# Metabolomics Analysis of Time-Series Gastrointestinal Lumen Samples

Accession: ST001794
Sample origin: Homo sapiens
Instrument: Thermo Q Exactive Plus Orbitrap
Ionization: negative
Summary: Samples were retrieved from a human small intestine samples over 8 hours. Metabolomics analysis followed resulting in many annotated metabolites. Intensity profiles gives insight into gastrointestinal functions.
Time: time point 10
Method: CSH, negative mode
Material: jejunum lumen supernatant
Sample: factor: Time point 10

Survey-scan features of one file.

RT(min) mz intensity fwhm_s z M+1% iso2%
0.04 211.2270 1.3e5 3 - - -
0.05 415.3046 1.1e5 6 - - -
0.06 114.9344 3.6e5 4 - - -
0.07 211.2249 2.1e5 4 - - -
0.08 135.0340 1.7e5 6 - - -
0.09 137.0256 2.7e5 4 - - -
0.10 114.9344 4.2e5 2 - - -
0.10 213.1322 1.1e5 10 - - -
0.11 212.0154 1.1e6 9 - - -
0.11 262.0195 1.5e5 19 - - -
0.14 212.0847 1.1e6 10 - - -
0.14 213.0183 1.3e5 9 - - -
0.14 137.0256 2.3e5 4 - - -
0.15 139.0052 2.0e5 4 - - -
0.17 114.9344 5.4e5 4 - - -
0.19 212.0471 1.9e5 9 - - -
0.20 157.1215 3.0e5 21 - - -
0.21 114.9344 5.7e5 2 - - -
0.21 212.0545 2.3e5 11 - - -
0.21 135.0341 1.8e5 4 - - -
0.23 212.0189 1.0e6 3 1 12 -
0.23 212.1249 2.4e5 3 - - -
0.24 114.9344 6.5e5 2 - - -
0.24 213.1354 1.3e5 8 - - -
0.25 336.9624 1.2e5 3 - - -
0.25 137.0256 2.4e5 4 - - -
0.27 213.1324 1.1e5 3 - - -
0.28 220.0185 1.5e5 3 - - -
0.28 212.0149 1.1e6 3 - - -
0.28 135.0341 1.8e5 7 - - -
0.28 158.8691 1.5e5 10 - - -
0.29 114.9344 6.6e5 3 - - -
0.29 118.9677 1.1e5 5 - - -
0.29 352.9270 1.1e5 2 - - -
0.30 220.9548 1.2e5 2 - - -
0.30 215.0083 1.1e5 5 - - -
0.31 147.9447 1.4e5 11 - - -
0.32 220.0186 1.2e5 3 - - -
0.32 212.0154 1.1e6 2 1 12 -
0.34 212.0844 1.1e6 12 - - -
0.34 160.8666 1.1e5 3 - - -
0.34 212.0195 1.0e6 5 - - -
0.34 433.0422 6.7e5 2 - - -
0.34 213.1351 1.2e5 5 - - -
0.35 367.2419 7.7e5 2 - - -
0.35 236.9147 4.5e5 2 - - -
0.35 369.2388 2.7e5 2 - - -
0.36 395.0962 1.2e6 1 - - -
0.36 123.9002 8.4e5 14 - - -
0.36 132.8660 6.4e5 2 - - -
0.36 134.8634 3.6e5 2 - - -
0.36 290.9018 2.1e5 2 - - -
0.36 169.8322 1.9e5 3 - - -
0.36 136.8612 1.8e5 2 - - -
0.36 167.8348 1.3e5 3 - - -
0.36 127.8954 1.1e5 3 - - -
0.37 233.0108 9.2e5 2 - - -
0.37 135.0432 6.8e5 2 - - -
0.37 137.0212 3.9e5 2 - - -
0.37 176.0385 3.9e5 2 - - -
0.37 125.8983 3.5e5 3 - - -
0.37 495.0580 2.8e5 2 - - -
0.37 153.0175 2.3e5 2 - - -
0.37 135.0340 1.8e5 8 - - -
0.38 246.9903 1.2e6 1 - - -
0.38 261.0060 8.0e5 2 - - -
0.38 315.0164 6.7e5 2 - - -
0.38 301.0008 6.7e5 2 - - -
0.38 244.9745 6.6e5 2 - - -
0.38 339.0161 5.9e5 2 - - -
0.38 285.0059 5.7e5 2 - - -
0.38 349.1175 4.7e5 2 - - -
0.38 299.0214 4.6e5 2 - - -
0.38 303.0164 3.2e5 2 - - -
0.38 277.0702 2.8e5 3 - - -
0.38 275.1122 2.8e5 2 - - -
0.38 151.0382 2.4e5 4 - - -
0.38 143.0694 1.7e5 4 - - -
0.38 451.3129 1.1e6 2 - - -
0.38 186.1119 1.1e6 2 - - -
0.38 307.0266 7.9e5 2 - - -
0.38 421.0575 7.7e5 2 - - -
0.38 459.0944 7.7e5 2 - - -
0.38 551.3019 5.1e5 2 - - -
0.38 413.1619 4.9e5 2 - - -
0.38 121.0276 3.4e5 3 - - -
0.38 512.2670 2.8e5 3 - - -
0.39 261.1328 1.1e6 2 - - -
0.39 128.5702 7.5e5 2 - - -
0.39 171.1372 1.4e5 5 - - -
0.39 165.0176 1.1e5 2 - - -
0.40 253.0914 1.2e6 2 - - -
0.40 341.1069 9.2e5 2 - - -
0.40 114.9344 7.0e5 15 - - -
0.40 401.1279 6.5e5 2 - - -
0.40 481.2417 6.2e5 3 - - -
0.40 563.1797 5.8e5 1 - - -
0.40 368.1329 5.4e5 1 - - -
0.40 116.9326 4.4e5 25 - - -
0.40 377.2706 4.1e5 3 - - -
0.41 209.0206 1.0e6 1 - - -
0.41 469.1118 9.2e5 4 - - -
0.41 180.0648 8.2e5 2 - - -
0.41 323.0966 8.0e5 2 - - -
0.41 377.0836 5.3e5 2 - - -
0.41 497.1064 5.0e5 2 - - -
0.41 289.0689 4.1e5 2 - - -
0.41 243.0612 3.6e5 2 - - -
0.41 147.0280 3.4e5 3 - - -
0.41 214.0633 1.3e5 5 - - -
0.41 267.1071 1.1e6 3 - - -
0.41 671.1587 9.8e5 2 - - -
0.41 307.0807 9.2e5 3 - - -
0.41 181.0700 6.9e5 3 - - -
0.41 161.0228 6.2e5 2 - - -
0.41 352.1021 4.8e5 3 1 39 -
0.41 253.0704 3.9e5 2 - - -
0.41 221.0649 3.2e5 2 - - -
0.41 379.0819 3.2e5 4 - - -
0.41 116.0698 2.6e5 1 - - -
0.41 467.1158 2.4e5 2 - - -
0.41 163.0595 2.4e5 2 - - -
0.41 355.1020 2.4e5 2 - - -
0.41 131.0332 2.1e5 2 - - -
0.41 211.2255 1.6e5 2 - - -
0.42 349.0910 1.2e6 3 - - -
0.42 334.0915 7.9e5 1 - - -
0.42 285.0388 6.7e5 2 - - -
0.42 469.0265 6.7e5 1 - - -
0.42 157.0852 6.0e5 4 - - -
0.42 348.0706 5.1e5 2 - - -
0.42 176.0336 5.0e5 2 - - -
0.42 165.0400 4.8e5 2 - - -
0.42 323.0755 4.6e5 2 - - -
0.42 331.1392 3.9e5 2 - - -
0.42 333.0602 3.7e5 2 - - -
0.42 224.0371 3.6e5 2 - - -
0.42 393.0809 3.5e5 2 - - -
0.42 319.0808 2.8e5 2 - - -
0.42 153.0539 2.7e5 2 - - -
0.42 358.1490 2.7e5 2 - - -
0.42 377.0971 2.5e5 2 - - -
0.43 240.1339 9.2e5 2 - - -
0.43 203.0808 3.6e5 3 - - -
0.43 349.0545 3.3e5 2 - - -
0.43 471.1269 2.4e5 3 - - -
0.43 209.0028 2.1e5 2 - - -
0.43 184.0417 1.9e5 2 - - -
0.43 397.0651 1.6e5 3 - - -
0.43 596.2847 9.5e5 2 - - -
0.43 164.0699 8.7e5 4 - - -
0.43 415.1013 5.5e5 2 - - -
0.43 317.0650 5.1e5 3 - - -
0.43 225.1591 4.7e5 2 - - -
0.43 485.1434 3.9e5 2 - - -
0.43 158.9736 3.1e5 2 - - -
0.44 929.6067 1.0e6 1 - - -
0.44 305.1589 9.5e5 2 - - -
0.44 156.9890 7.5e5 5 - - -
0.44 935.5943 6.5e5 2 - - -
0.44 116.0772 6.5e5 2 - - -
0.44 517.2814 5.8e5 2 - - -
0.44 497.2744 5.5e5 2 - - -
0.44 285.1804 5.4e5 2 - - -
0.44 568.2921 5.3e5 2 - - -
0.44 245.1379 4.0e5 1 - - -
0.44 116.3255 4.0e5 2 - - -
0.45 963.5942 1.2e6 2 - - -
0.45 478.3144 3.6e5 2 - - -
0.46 124.8251 4.3e5 2 - - -
0.47 124.8224 8.5e5 2 - - -
0.47 118.0773 5.4e5 1 - - -
0.47 997.5797 5.3e5 1 - - -
0.47 121.0276 3.0e5 4 - - -
0.47 612.3100 1.1e6 4 1 22 -
0.47 283.1088 1.1e6 1 - - -
0.47 304.2081 5.9e5 3 - - -
0.48 293.1743 1.0e6 1 - - -
0.48 377.2704 5.0e5 2 - - -
0.49 138.0178 5.3e5 2 - - -
0.49 285.1693 4.6e5 2 - - -
0.49 555.2958 4.4e5 2 - - -
0.49 211.1323 4.3e5 4 - - -
0.49 366.0891 3.0e5 4 - - -
0.49 212.1331 7.5e5 4 - - -
0.49 285.0390 7.4e5 5 - - -
0.49 387.0241 4.7e5 3 - - -
0.49 415.1013 2.3e5 2 - - -
0.49 327.0857 1.9e5 3 - - -
0.49 341.0858 1.4e5 7 - - -
0.49 467.1150 1.2e5 2 - - -
0.50 513.2866 6.3e5 2 - - -
0.50 350.0863 2.6e5 3 - - -
0.50 176.0336 2.3e5 2 - - -
0.50 212.0499 2.1e5 2 - - -
0.50 352.1019 2.0e5 3 - - -
0.50 408.2814 1.9e5 2 - - -
0.50 345.0135 1.1e5 2 - - -
0.51 150.0001 4.4e5 2 - - -
0.51 239.1274 3.7e5 2 - - -
0.51 135.0341 1.7e5 7 - - -
0.52 343.0441 9.7e5 3 1 18 -
0.52 557.3121 4.0e5 2 - - -
0.52 273.0755 3.9e5 2 - - -
0.52 167.0598 3.2e5 2 - - -
0.52 143.0194 2.1e5 4 - - -
0.52 140.9850 1.6e5 6 - - -
0.53 155.1060 8.0e5 3 - - -
0.53 212.0135 7.4e5 4 - - -
0.53 485.2894 6.2e5 2 - - -
0.53 120.5728 5.1e5 2 - - -
0.53 492.2766 4.8e5 2 - - -
0.53 631.3823 4.6e5 3 - - -
0.53 120.5755 2.4e5 2 - - -
0.53 309.2059 1.7e5 3 - - -
0.53 212.1290 1.2e6 8 1 11 -
0.53 549.2865 4.1e5 2 - - -
0.53 513.3405 3.6e5 2 - - -
0.53 493.3512 1.9e5 2 - - -
0.54 211.0388 5.2e5 2 - - -
0.54 523.3071 1.2e5 2 - - -
0.55 449.2524 8.0e5 2 - - -
0.55 639.4085 5.1e5 2 - - -
0.55 537.3224 3.4e5 5 - - -
0.55 329.0838 3.0e5 2 - - -
0.55 595.3820 2.1e5 2 - - -
0.55 527.3022 2.0e5 4 - - -
0.55 311.0546 1.9e5 9 - - -
0.55 421.2667 1.9e5 2 - - -
0.55 371.0519 1.8e5 13 - - -
0.55 543.3330 1.6e5 3 - - -
0.56 249.1482 3.5e5 3 - - -
0.56 283.1359 1.8e5 2 - - -
0.56 552.3346 1.6e5 2 - - -
0.56 623.3768 1.5e5 2 - - -
0.56 197.1531 1.5e5 2 - - -
0.56 143.0484 9.8e5 2 - - -
0.56 212.0922 4.0e5 4 - - -
0.56 577.3720 2.1e5 3 - - -
0.56 267.1125 1.4e5 2 - - -
0.56 529.3174 1.3e5 2 - - -
0.56 304.2111 1.1e5 4 - - -
0.57 212.0183 1.1e6 6 1 11 -
0.57 154.9456 1.1e6 4 - - -
0.57 311.2212 8.5e5 3 1 17 -
0.57 541.3178 7.4e5 4 1 33 -
0.57 313.2369 4.8e5 3 - - -
0.57 114.9345 3.8e5 7 - - -
0.57 335.2212 2.3e5 3 1 21 -
0.57 275.1640 1.9e5 1 - - -
0.58 212.1326 9.8e5 8 - - -
0.58 527.3568 1.8e5 4 - - -
0.58 633.2903 1.2e5 2 - - -
0.58 118.0280 1.1e5 4 - - -
0.58 558.3177 5.5e5 1 - - -
0.58 582.3622 3.4e5 1 1 30 -
0.58 179.0333 1.2e5 9 - - -
0.59 212.1274 1.0e6 2 - - -
0.59 176.9476 6.5e5 49 - - -
0.59 445.1845 5.4e5 2 1 27 -
0.59 156.9414 3.6e5 11 - - -
0.59 497.2919 1.9e5 3 - - -
0.59 421.1407 1.7e5 2 - - -
0.60 241.1794 2.2e5 3 - - -
0.60 474.2600 2.0e5 2 - - -
0.60 359.1826 1.9e5 2 - - -
0.61 309.2057 6.2e5 4 1 24 -
0.61 669.3749 5.3e5 2 - - -
0.61 398.0708 3.4e5 8 - - -
0.61 191.0542 3.4e5 16 - - -
0.61 539.3021 3.3e5 2 - - -
0.61 551.3390 2.2e5 2 - - -
0.61 220.0787 2.0e5 2 - - -
0.61 309.1516 1.7e5 4 - - -
0.61 178.9434 1.6e5 9 - - -
0.61 212.1297 1.2e6 3 - - -
0.61 212.0206 5.0e5 4 - - -
0.61 234.9192 3.5e5 12 - - -
0.61 181.1217 1.6e5 5 - - -
0.61 223.1689 1.3e5 2 - - -
0.62 239.0582 5.4e5 2 - - -
0.62 223.0266 3.4e5 2 - - -
0.62 288.9072 3.0e5 12 - - -
0.62 211.1688 2.9e5 2 - - -
0.62 471.1158 2.5e5 2 - - -
0.62 379.1540 2.5e5 2 - - -
0.62 520.3078 2.0e5 2 - - -
0.62 539.3392 1.7e5 3 - - -
0.63 473.1117 1.7e5 2 - - -
0.64 353.0861 1.1e6 13 - - -
0.64 323.2211 7.0e5 3 1 19 -
0.64 293.2108 5.7e5 3 1 30 -
0.64 476.2300 5.1e5 2 - - -
0.64 413.2557 2.5e5 3 - - -
0.64 497.3460 2.0e5 2 - - -
0.64 521.3282 1.7e5 2 - - -
0.64 633.3979 1.3e5 5 - - -
0.64 174.9520 1.0e6 12 - - -
0.64 155.9451 2.7e5 7 - - -
0.64 553.3176 1.4e5 3 - - -
0.64 421.2343 1.3e5 4 - - -
0.64 213.0169 1.1e5 6 - - -
0.64 329.2107 1.1e5 2 - - -
0.65 137.0256 1.7e5 3 - - -
0.65 567.2917 1.3e5 4 - - -
0.65 531.3151 1.2e5 3 - - -
0.66 313.1796 9.5e5 2 1 21 -
0.66 183.1373 7.8e5 4 1 15 -
0.66 212.0544 3.3e5 12 - - -
0.66 291.1950 2.4e5 3 - - -
0.66 310.9006 2.3e5 10 - - -
0.66 233.9226 2.2e5 11 - - -
0.66 354.0894 1.9e5 13 - - -
0.66 212.0989 1.5e5 8 - - -
0.67 315.2523 7.5e5 2 - - -
0.67 537.3228 3.5e5 2 1 36 -
0.67 212.0506 1.6e5 5 - - -
0.67 212.0454 1.1e5 8 - - -
0.67 551.3022 1.0e6 3 1 39 -
0.67 211.2257 2.1e5 3 - - -
0.67 207.1375 1.6e5 2 - - -
0.67 175.9515 1.1e5 7 - - -
0.68 395.2418 8.3e5 2 1 25 -
0.68 431.2182 7.9e5 2 - - -
0.68 433.2148 2.7e5 2 - - -
0.68 396.9288 1.3e5 12 - - -
0.69 279.1621 9.2e5 2 - - -
0.69 213.1843 4.5e5 2 - - -
0.69 271.2265 2.3e5 3 - - -
0.70 212.0144 9.6e5 3 - - -
0.70 524.3025 5.0e5 2 - - -
0.70 323.1670 1.6e5 4 - - -
0.70 309.1727 8.4e5 2 - - -
0.70 371.2419 2.4e5 2 - - -
0.71 450.3204 3.2e5 1 - - -
0.71 329.2103 3.0e5 2 - - -
0.72 485.1314 9.2e5 3 1 29 41
0.72 393.1697 5.3e5 3 1 19 -
0.72 225.1844 4.4e5 2 - - -
0.72 267.1956 1.3e5 1 - - -
0.72 132.8660 1.2e5 2 - - -
0.72 116.0236 1.1e5 4 - - -
0.73 213.1320 1.2e5 13 - - -
0.73 443.2626 1.2e5 4 - - -
0.73 358.9444 1.2e5 2 - - -
0.73 465.2833 4.5e5 2 - - -
0.74 377.2288 1.5e5 2 - - -
0.75 212.1329 1.1e6 3 - - -
0.75 311.2214 6.6e5 1 - - -
0.75 529.2993 5.8e5 2 - - -
0.75 229.1796 5.3e5 3 - - -
0.75 509.3282 3.3e5 1 - - -
0.75 283.1439 2.8e5 2 - - -
0.75 591.3357 2.6e5 1 - - -
0.75 449.3092 2.0e5 3 - - -
0.75 539.3387 2.0e5 2 - - -
0.75 551.3390 1.7e5 2 - - -
0.75 240.8691 1.5e5 6 - - -
0.75 331.2028 1.5e5 2 - - -
0.75 237.8697 1.3e5 1 - - -
0.76 607.3827 1.2e6 2 - - -
0.76 317.2105 8.6e5 2 - - -
0.76 313.2369 5.7e5 3 - - -
0.76 319.2261 5.6e5 2 - - -
0.76 309.1514 4.1e5 1 - - -
0.76 377.2708 3.6e5 2 - - -
0.76 407.1854 3.4e5 2 - - -
0.76 114.9345 3.2e5 6 - - -
0.76 183.0107 2.9e5 4 - - -
0.76 139.0053 2.3e5 6 - - -
0.76 315.1353 1.9e5 4 - - -
0.76 304.2107 1.9e5 2 - - -
0.76 227.2002 1.6e5 4 - - -
0.76 135.0341 2.4e5 11 - - -
0.76 139.0383 2.3e5 3 - - -
0.76 218.0049 1.5e5 8 - - -
0.76 238.9102 1.5e5 5 - - -
0.77 137.0256 2.2e5 5 - - -
0.77 368.2451 1.8e5 4 - - -
0.79 286.9105 5.5e5 16 - - -
0.79 156.9956 1.8e5 21 - - -
0.79 374.8928 1.8e5 6 - - -
0.79 354.0895 1.6e5 5 - - -
0.80 116.9707 1.8e5 10 - - -
0.80 135.0342 1.5e5 3 - - -
0.81 137.0257 3.0e5 6 - - -
0.81 246.9797 1.1e5 5 - - -
0.81 314.9262 3.4e5 16 - - -
0.81 254.9595 2.3e5 16 - - -
0.81 114.9345 2.1e5 3 - - -
0.81 214.0644 1.6e5 7 - - -
0.82 212.0138 8.5e5 6 - - -
0.82 212.0204 7.1e5 5 - - -
0.83 292.8900 2.9e5 17 - - -
0.83 202.9858 1.4e5 11 - - -
0.84 114.9344 1.9e5 2 - - -
0.84 141.9807 1.6e5 8 - - -
0.84 269.2110 1.8e5 6 - - -
0.84 711.3328 1.2e5 2 - - -
0.85 212.9259 2.8e5 13 - - -
